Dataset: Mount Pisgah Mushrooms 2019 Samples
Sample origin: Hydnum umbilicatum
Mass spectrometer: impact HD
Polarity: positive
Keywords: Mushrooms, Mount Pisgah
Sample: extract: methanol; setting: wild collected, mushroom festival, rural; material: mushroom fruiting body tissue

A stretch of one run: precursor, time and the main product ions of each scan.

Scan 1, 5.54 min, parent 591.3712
<peaks>
351.1750=8
334.1668=21
333.1640=100
316.1559=11
315.1530=49
</peaks>

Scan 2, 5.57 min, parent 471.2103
<peaks>
471.2103=100
469.2789=5
469.2468=6
469.1946=6
353.1642=13
333.1607=8
311.1516=27
299.1246=4
247.0909=4
245.0801=5
208.0673=4
206.0932=4
183.0256=4
171.0973=5
145.0425=3
141.0458=4
129.0449=10
123.0585=4
</peaks>

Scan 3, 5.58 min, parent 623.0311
<peaks>
623.0320=100
621.3734=5
558.0156=26
541.0068=9
540.0044=85
478.9884=5
477.9840=34
475.9907=18
457.9798=6
455.9822=16
415.9658=11
413.9733=14
393.9639=17
351.9492=5
331.9434=9
289.9325=5
269.9247=5
125.9665=4
</peaks>

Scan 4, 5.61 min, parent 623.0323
<peaks>
623.0318=100
621.3763=6
558.0147=28
541.0057=9
540.0049=82
477.9853=32
475.9895=17
457.9771=4
455.9827=18
415.9668=11
413.9707=11
393.9619=19
373.9591=4
353.9460=4
351.9513=9
331.9453=10
290.9163=4
289.9310=6
</peaks>

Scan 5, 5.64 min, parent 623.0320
<peaks>
623.0314=100
621.3774=8
559.0150=4
558.0144=27
541.0080=8
540.0039=87
477.9859=34
475.9911=15
457.9820=4
455.9820=15
415.9651=13
413.9715=10
393.9625=17
351.9505=5
333.9404=4
331.9437=8
289.9288=5
269.9223=5
</peaks>

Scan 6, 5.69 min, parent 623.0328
<peaks>
623.0314=100
558.0139=30
541.0093=11
540.0043=90
477.9859=35
475.9905=19
457.9822=7
455.9838=16
415.9672=12
413.9706=12
393.9640=19
373.9565=5
353.9459=4
351.9520=9
331.9460=10
290.9175=4
289.9307=7
125.9674=5
</peaks>

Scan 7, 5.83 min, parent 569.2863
<peaks>
569.2863=100
525.2989=5
312.1553=7
311.1508=21
300.1178=15
299.1136=72
294.1422=4
293.1399=16
140.0454=4
128.0374=4
</peaks>

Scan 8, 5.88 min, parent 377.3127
<peaks>
377.3122=67
253.1817=4
252.1712=6
251.1645=6
211.1319=5
197.1141=6
183.0972=4
171.0969=9
160.0981=7
159.0954=56
158.0843=14
157.0801=100
149.1101=12
142.0542=8
135.0944=4
121.0768=4
107.0593=7
93.0422=5
</peaks>

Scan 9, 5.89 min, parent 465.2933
<peaks>
465.2934=100
463.2928=10
354.2005=3
299.0478=7
277.2062=3
227.0186=3
223.0476=5
122.0760=4
86.0693=4
</peaks>

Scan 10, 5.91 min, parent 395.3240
<peaks>
375.2944=41
293.2159=34
253.1816=34
251.1647=77
250.1563=52
249.1486=37
235.1340=41
223.1290=48
213.1468=35
211.1313=100
209.1131=53
197.1141=48
195.0974=36
185.1145=32
183.0970=41
159.0959=41
157.0795=65
69.0398=49
</peaks>

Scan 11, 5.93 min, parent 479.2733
<peaks>
479.2715=30
373.2228=6
356.2174=18
355.2145=100
</peaks>

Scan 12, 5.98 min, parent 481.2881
<peaks>
481.2882=100
479.2766=6
465.2856=5
461.2028=12
421.3055=5
356.2213=13
355.2166=42
325.1982=5
181.0657=6
105.0422=7
</peaks>

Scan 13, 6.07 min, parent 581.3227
<peaks>
581.3228=100
312.1545=16
311.1512=82
293.1386=10
</peaks>

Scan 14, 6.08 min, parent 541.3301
<peaks>
541.3282=100
523.3157=16
399.2249=16
317.1783=12
271.1335=11
269.1195=17
257.1184=17
256.1091=12
255.1040=20
243.1017=23
241.0856=15
229.0854=18
219.0998=12
217.0837=17
215.0696=12
205.0839=14
203.0691=13
193.0819=13
</peaks>

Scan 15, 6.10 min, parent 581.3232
<peaks>
581.3204=88
563.3173=4
312.1537=22
311.1497=100
295.1528=5
294.1391=6
293.1407=14
132.9640=5
131.0618=5
129.0467=9
</peaks>

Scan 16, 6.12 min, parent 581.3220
<peaks>
581.3233=100
579.3635=4
565.3236=4
564.3131=7
563.3079=9
558.0154=4
312.1561=7
311.1500=59
309.1375=4
294.1421=7
293.1389=31
293.1031=4
279.1066=4
155.0618=4
145.0470=4
143.0630=6
124.0160=4
83.0555=3
</peaks>

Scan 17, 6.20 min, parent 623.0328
<peaks>
623.0311=100
558.0151=27
541.0057=9
540.0048=90
477.9854=36
475.9905=19
457.9796=5
455.9840=16
415.9651=14
413.9713=12
395.9626=5
393.9648=21
352.9365=4
351.9518=7
333.9393=5
331.9437=11
291.9252=4
289.9327=7
</peaks>

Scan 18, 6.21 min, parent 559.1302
<peaks>
559.1286=100
557.4120=2
348.2002=2
301.2032=4
286.0005=2
227.0194=2
226.0431=2
122.0733=2
</peaks>

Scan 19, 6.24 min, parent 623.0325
<peaks>
623.0319=100
558.0157=23
541.0091=9
540.0040=80
477.9861=31
475.9888=16
457.9789=6
455.9825=15
415.9655=13
413.9696=10
411.9748=4
395.9588=5
393.9633=15
353.9466=4
351.9520=5
331.9447=7
289.9330=5
</peaks>

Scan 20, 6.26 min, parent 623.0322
<peaks>
623.0327=100
558.0156=34
541.0083=9
540.0041=95
477.9864=35
475.9909=21
457.9780=6
455.9834=17
415.9660=15
413.9718=10
393.9634=22
373.9579=5
353.9474=4
351.9537=6
331.9453=9
329.9472=4
290.9154=4
289.9319=7
</peaks>

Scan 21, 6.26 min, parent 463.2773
<peaks>
463.2778=100
356.2200=10
355.2165=38
131.0237=2
</peaks>

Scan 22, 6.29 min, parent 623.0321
<peaks>
623.0317=100
558.0150=33
541.0048=10
540.0043=95
478.9879=5
477.9855=33
475.9889=20
457.9790=6
455.9830=19
415.9676=12
413.9709=15
393.9648=21
353.9471=6
351.9540=6
349.9571=5
331.9446=10
291.9291=5
289.9316=6
</peaks>

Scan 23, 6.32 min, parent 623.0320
<peaks>
623.0316=100
558.0159=32
541.0059=8
540.0034=89
477.9845=37
475.9897=20
457.9797=5
455.9812=16
415.9660=12
413.9709=10
395.9570=4
393.9628=21
353.9455=4
351.9497=7
331.9449=11
329.9489=4
290.9163=4
289.9298=7
</peaks>

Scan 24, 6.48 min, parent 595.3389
<peaks>
595.3375=100
577.3213=1
365.0993=1
313.1522=1
312.1534=3
311.1497=19
310.2974=2
307.1513=1
171.0667=1
157.0778=1
154.0599=1
143.0665=1
131.0611=1
129.0465=1
128.0405=2
127.0295=1
</peaks>

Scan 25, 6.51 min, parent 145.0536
<peaks>
145.0539=28
129.0278=9
128.0248=100
118.0408=5
</peaks>

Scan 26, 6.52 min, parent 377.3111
<peaks>
377.3116=82
375.2966=15
252.1761=6
250.1561=5
249.1487=6
211.1304=9
197.1154=14
171.0948=9
160.0991=8
159.0954=64
158.0822=11
157.0793=100
149.1101=14
142.0543=5
135.0942=8
121.0762=5
95.0575=5
69.0391=7
</peaks>

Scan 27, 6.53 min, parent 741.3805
<peaks>
741.3797=100
739.3644=2
624.3391=1
623.3375=1
622.0292=2
600.5146=2
599.4935=2
583.3281=1
582.3237=4
581.3228=12
575.4933=1
461.1977=2
453.2006=2
312.1516=5
311.1518=15
227.0617=1
184.0532=2
105.0438=1
</peaks>

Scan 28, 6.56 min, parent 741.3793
<peaks>
741.3799=100
739.3808=8
738.5155=4
601.5151=6
600.5053=8
599.5074=10
582.3219=5
581.3239=11
575.5097=6
462.2050=7
461.2044=11
453.2004=9
312.1556=9
311.1513=17
184.0558=5
176.0475=6
165.0465=4
132.0762=4
</peaks>

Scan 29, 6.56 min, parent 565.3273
<peaks>
565.3291=100
563.3873=3
563.3138=4
562.3814=5
365.0965=4
327.3267=3
312.3138=3
312.1593=3
311.2835=3
311.1501=3
310.2982=6
296.1597=6
295.1541=16
294.1423=3
293.1399=22
284.2808=3
129.0453=3
</peaks>

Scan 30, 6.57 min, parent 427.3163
<peaks>
427.3117=100
410.3111=21
409.3074=36
393.3050=7
381.3158=8
367.2910=9
301.2456=8
251.1635=7
175.0913=8
169.0849=9
161.0747=11
149.1095=7
145.0807=8
135.0927=8
109.0390=7
105.0464=10
93.0423=9
86.0671=7
</peaks>

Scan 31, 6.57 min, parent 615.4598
<peaks>
615.4599=100
613.4377=11
613.3525=6
356.0658=7
335.2081=33
317.1994=5
286.9973=5
285.0091=5
266.9837=9
209.0365=6
206.8786=5
184.8728=6
176.0422=6
167.0344=5
162.0285=7
</peaks>

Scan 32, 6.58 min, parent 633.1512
<peaks>
633.1492=100
631.4617=4
543.3608=2
361.0209=1
357.0607=2
356.0550=1
354.0637=2
284.9988=2
223.0432=2
209.0612=2
184.8726=2
176.0460=2
95.0586=2
</peaks>

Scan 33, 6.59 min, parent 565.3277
<peaks>
565.3260=100
311.2868=2
311.1496=3
310.2976=3
296.1582=8
295.1560=47
294.1424=7
293.1391=31
282.2655=3
142.0553=2
141.0461=2
129.0443=3
128.0394=8
</peaks>

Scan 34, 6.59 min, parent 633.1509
<peaks>
633.1500=100
631.4674=1
437.1854=1
356.0581=1
355.0693=1
204.0391=1
184.8734=1
90.0269=2
88.0831=1
</peaks>

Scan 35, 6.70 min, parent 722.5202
<peaks>
722.5202=100
720.4633=1
719.4600=1
622.4896=1
621.4891=2
599.5049=1
496.3233=1
292.2146=1
120.9419=1
</peaks>

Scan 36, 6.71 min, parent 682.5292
<peaks>
682.5251=8
622.0264=7
504.4718=9
503.4619=6
502.4588=21
340.2750=9
322.2618=6
294.2656=5
278.2614=4
277.2586=16
276.2558=100
260.2315=6
259.2323=9
247.2242=4
244.2107=12
147.0942=5
135.0976=4
96.0540=6
</peaks>

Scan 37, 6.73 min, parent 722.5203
<peaks>
722.5203=100
720.4721=1
719.4670=2
624.4977=1
623.5006=1
622.4886=3
621.4843=7
601.5166=1
600.5065=3
599.5038=3
581.3240=5
542.4620=1
496.3127=1
439.2152=1
437.2029=1
312.1519=1
311.1519=3
120.9420=2
</peaks>

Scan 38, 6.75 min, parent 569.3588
<peaks>
569.3580=100
567.2917=2
566.3712=2
312.1532=3
311.2890=5
311.1512=5
300.1921=2
299.1864=22
295.1445=2
294.1427=7
293.1405=31
283.2722=3
184.9594=2
141.0489=2
129.0467=3
128.0370=4
117.0444=2
105.0453=2
</peaks>

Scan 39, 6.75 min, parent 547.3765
<peaks>
547.3766=100
529.3643=30
405.2713=20
364.2293=15
249.1501=20
235.1331=34
223.1299=18
221.1133=21
219.1009=15
207.1031=20
205.0846=16
195.0994=25
193.0816=23
179.0673=17
171.0966=16
169.0800=19
167.0650=21
141.0464=16
</peaks>

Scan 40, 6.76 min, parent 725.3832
<peaks>
725.3880=13
723.5208=33
722.5182=100
686.4378=7
685.4333=12
625.5174=6
603.5305=6
321.1684=11
276.2608=7
133.0752=5
132.0781=6
86.0683=4
</peaks>

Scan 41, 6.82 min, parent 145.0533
<peaks>
145.0538=30
130.0232=6
129.0457=6
129.0253=12
128.0250=100
101.0107=7
62.8965=6
</peaks>

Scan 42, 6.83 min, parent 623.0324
<peaks>
623.0325=100
558.0131=33
541.0047=12
540.0038=88
478.9833=5
477.9851=35
475.9906=23
457.9807=6
455.9814=21
415.9680=9
413.9699=12
395.9574=4
393.9629=17
351.9524=10
331.9442=9
291.9286=4
289.9308=6
</peaks>

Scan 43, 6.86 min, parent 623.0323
<peaks>
623.0309=100
559.0173=4
558.0166=23
541.0066=8
540.0048=83
478.9792=4
477.9853=30
475.9921=15
457.9813=6
455.9818=14
415.9661=10
413.9717=9
393.9635=17
353.9462=4
351.9507=6
331.9452=8
289.9320=5
269.9237=4
</peaks>

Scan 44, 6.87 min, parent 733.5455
<peaks>
733.5475=100
731.4775=4
731.4354=4
730.4684=4
730.4270=3
575.5095=5
184.9610=4
</peaks>

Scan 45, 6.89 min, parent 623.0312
<peaks>
623.0321=100
558.0144=25
541.0029=9
540.0035=76
477.9850=32
475.9902=18
457.9782=5
455.9832=17
415.9673=10
413.9702=9
395.9574=5
393.9625=14
353.9471=5
351.9531=4
331.9435=8
289.9330=6
287.9348=4
125.9666=4
</peaks>

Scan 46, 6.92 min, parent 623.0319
<peaks>
623.0312=100
558.0146=26
541.0024=9
540.0042=81
477.9851=30
475.9915=17
457.9792=4
455.9811=13
415.9662=9
413.9686=10
393.9640=15
353.9466=5
351.9521=5
331.9430=7
291.9260=4
290.9132=4
289.9319=5
</peaks>

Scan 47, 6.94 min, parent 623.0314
<peaks>
623.0316=100
558.0142=29
541.0049=9
540.0042=85
478.9904=5
477.9850=33
475.9896=20
457.9797=5
455.9819=17
415.9635=10
413.9723=15
393.9636=23
353.9420=4
351.9514=9
331.9459=7
329.9487=5
291.9271=4
289.9314=4
</peaks>

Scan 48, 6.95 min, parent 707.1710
<peaks>
707.1700=100
705.5190=3
705.4858=2
705.4193=2
622.0170=2
481.8846=2
357.0588=3
355.0661=2
239.2227=2
133.9972=2
86.0672=7
</peaks>

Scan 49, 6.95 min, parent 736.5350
<peaks>
736.5387=100
734.5461=15
734.4803=5
733.5510=27
717.4581=10
637.4738=4
619.4650=15
599.5048=5
598.4941=8
597.4881=9
576.5134=4
575.5074=7
571.3734=6
461.1958=10
438.1903=5
437.1890=4
240.1134=4
184.8718=6
</peaks>

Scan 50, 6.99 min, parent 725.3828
<peaks>
725.3841=100
722.5052=7
685.4393=7
627.4556=6
625.5140=5
624.4996=5
607.3362=5
603.5248=5
567.3368=5
566.3426=9
565.3293=15
551.3196=5
453.1993=10
295.1574=9
284.8048=5
184.8722=6
183.0201=5
109.0783=6
</peaks>

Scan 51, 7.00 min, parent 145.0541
<peaks>
145.0535=20
129.0268=18
128.0252=100
121.9416=8
116.9455=4
62.8967=8
</peaks>

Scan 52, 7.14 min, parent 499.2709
<peaks>
499.2716=100
497.3751=4
441.2855=5
277.1064=3
236.1348=4
184.9577=7
176.0460=4
135.0551=5
105.0438=9
86.0665=7
</peaks>

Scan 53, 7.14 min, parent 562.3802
<peaks>
560.5180=16
559.5146=52
559.3968=5
499.2663=8
327.3287=6
310.3009=16
299.2994=4
282.2694=20
281.2861=5
87.0698=6
86.0675=100
</peaks>

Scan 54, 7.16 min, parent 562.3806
<peaks>
560.5183=20
559.5147=38
559.4325=4
559.3824=10
500.2794=5
499.2786=6
327.3276=11
311.3028=5
310.2998=21
309.3154=5
282.2674=17
87.0692=5
86.0676=100
</peaks>

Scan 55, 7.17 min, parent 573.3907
<peaks>
573.3883=100
311.1505=3
303.2215=4
294.1411=8
293.1394=40
157.0804=2
128.0369=2
105.0428=2
</peaks>

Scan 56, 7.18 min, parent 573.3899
<peaks>
573.3909=100
571.4750=3
311.1503=4
303.2210=8
294.1437=13
293.1389=66
137.0332=3
129.0478=4
128.0384=6
</peaks>

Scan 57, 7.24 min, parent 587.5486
<peaks>
587.5466=100
585.4856=3
585.3460=1
558.0170=4
459.3155=1
247.1863=1
193.0636=1
184.8737=2
158.9398=1
133.9971=2
132.0773=1
105.0435=1
</peaks>

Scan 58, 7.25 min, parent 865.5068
<peaks>
865.5051=100
603.5393=2
582.3220=4
581.3211=8
578.3446=2
577.3237=3
366.0342=1
360.8969=1
333.1358=2
324.8058=1
319.2045=3
312.1526=2
311.1486=6
293.1406=2
276.9396=1
244.0630=1
</peaks>

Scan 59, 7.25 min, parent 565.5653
<peaks>
327.3286=34
311.3041=26
310.3009=93
309.3158=18
300.2953=9
299.2950=27
283.2716=17
282.2679=100
281.2848=15
105.0423=5
86.0662=4
</peaks>

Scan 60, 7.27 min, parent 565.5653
<peaks>
565.5664=11
328.3287=4
327.3264=23
311.3035=30
310.3001=91
309.3149=17
300.2939=4
299.2942=30
283.2718=24
282.2672=100
281.2830=13
184.8713=5
86.0682=6
</peaks>
